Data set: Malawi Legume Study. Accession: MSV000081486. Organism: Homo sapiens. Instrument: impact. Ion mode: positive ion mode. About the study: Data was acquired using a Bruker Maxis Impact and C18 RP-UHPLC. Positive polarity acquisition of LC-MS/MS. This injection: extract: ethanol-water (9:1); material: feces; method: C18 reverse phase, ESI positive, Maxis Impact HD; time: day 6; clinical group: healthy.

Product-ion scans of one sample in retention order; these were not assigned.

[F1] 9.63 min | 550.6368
187.0984 -> 4
213.1016 -> 3
218.9260 -> 4
226.9507 -> 5
237.8635 -> 3
273.1817 -> 4
276.1296 -> 4
297.3339 -> 3
298.3499 -> 11
308.9805 -> 3
314.9773 -> 3
325.2276 -> 8
336.9940 -> 3
345.2209 -> 3
358.9408 -> 3
386.2750 -> 4
386.9803 -> 3
409.0995 -> 3
417.2196 -> 3
445.9945 -> 4
475.1039 -> 4
534.5300 -> 4
547.4726 -> 3
548.3389 -> 3
548.4937 -> 5
548.5455 -> 3
548.6127 -> 3
550.6294 -> 100

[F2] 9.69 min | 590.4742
195.1822 -> 6
206.9437 -> 5
212.2428 -> 6
216.9292 -> 9
226.9505 -> 18
252.9632 -> 6
310.3049 -> 6
315.1949 -> 6
344.1748 -> 5
352.8948 -> 10
372.0025 -> 7
384.9807 -> 5
401.0338 -> 5
421.1170 -> 5
421.2248 -> 6
538.7695 -> 7
547.7313 -> 6
548.2464 -> 5
555.8436 -> 7
567.4895 -> 5
587.3145 -> 9
587.4003 -> 7
587.4914 -> 10
587.5466 -> 35
588.3843 -> 7
588.5355 -> 26
588.8781 -> 8
590.4795 -> 100

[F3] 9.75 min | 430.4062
85.1127 -> 7
90.9685 -> 10
90.9825 -> 24
119.9654 -> 6
133.1065 -> 8
135.1295 -> 6
158.9699 -> 25
162.1394 -> 7
163.0746 -> 7
165.0969 -> 8
168.1332 -> 9
175.1567 -> 20
177.0955 -> 6
177.1710 -> 7
190.9723 -> 6
191.1104 -> 8
220.1036 -> 7
226.9561 -> 100
227.9570 -> 6
233.0251 -> 6
242.2850 -> 10
244.9670 -> 6
363.9269 -> 6
410.2059 -> 6
415.0352 -> 8
428.2234 -> 6
428.2980 -> 11
430.4019 -> 65

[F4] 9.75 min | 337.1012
151.0838 -> 7
158.9946 -> 4
202.1246 -> 6
270.9664 -> 5
295.0081 -> 9
335.2242 -> 5
337.1049 -> 100

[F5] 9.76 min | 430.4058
85.0342 -> 6
90.9829 -> 25
108.9903 -> 5
119.0902 -> 5
149.0634 -> 4
158.9698 -> 53
159.1206 -> 6
171.0277 -> 6
177.1354 -> 5
184.8909 -> 7
189.1240 -> 4
191.0133 -> 4
200.9094 -> 4
208.1730 -> 4
218.1734 -> 4
226.9558 -> 100
227.9590 -> 5
236.2454 -> 6
248.1977 -> 4
261.0710 -> 5
295.0915 -> 8
334.3136 -> 6
344.1769 -> 4
362.9442 -> 9
363.9960 -> 5
365.0290 -> 4
401.3316 -> 5
428.2401 -> 6

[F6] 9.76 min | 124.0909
82.0660 -> 1
83.0674 -> 2
86.0897 -> 1
107.0628 -> 1
116.9714 -> 1
122.0915 -> 1
124.0926 -> 100

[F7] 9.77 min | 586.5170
98.1128 -> 5
111.1241 -> 6
158.9726 -> 6
177.1676 -> 4
194.1974 -> 5
198.1896 -> 5
216.9248 -> 15
226.9538 -> 11
263.2303 -> 7
280.3092 -> 5
286.2780 -> 5
291.0100 -> 4
298.3130 -> 26
305.2537 -> 4
340.3391 -> 5
352.8628 -> 4
352.9089 -> 7
548.5410 -> 10
549.5496 -> 7
562.1997 -> 5
566.5495 -> 31
567.5336 -> 9
583.3625 -> 6
583.4762 -> 18
584.4702 -> 22
584.5602 -> 78
584.6309 -> 4
586.5172 -> 100

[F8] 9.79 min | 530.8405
90.9857 -> 10
158.9674 -> 19
162.0557 -> 6
190.0224 -> 5
190.8962 -> 4
207.0043 -> 4
226.9578 -> 100
227.9650 -> 6
256.9728 -> 4
273.1794 -> 4
295.9395 -> 5
308.8075 -> 4
324.8361 -> 6
325.7729 -> 3
327.2320 -> 4
339.2177 -> 4
362.9260 -> 6
415.0365 -> 3
418.7696 -> 3
425.8210 -> 4
446.7935 -> 7
447.0258 -> 4
450.9439 -> 3
463.2831 -> 3
486.9973 -> 4
512.1490 -> 4
527.3886 -> 4
529.2338 -> 3

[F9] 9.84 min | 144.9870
103.9645 -> 2
121.9721 -> 100
131.9655 -> 12
144.9882 -> 31

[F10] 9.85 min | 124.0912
84.0629 -> 1
108.0851 -> 1
122.0912 -> 1
124.0925 -> 100

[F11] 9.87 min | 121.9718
121.9747 -> 100
122.0747 -> 10
122.1022 -> 9

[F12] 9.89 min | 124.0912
83.0682 -> 2
84.0662 -> 1
96.0698 -> 1
98.9476 -> 1
107.0616 -> 1
124.0928 -> 100
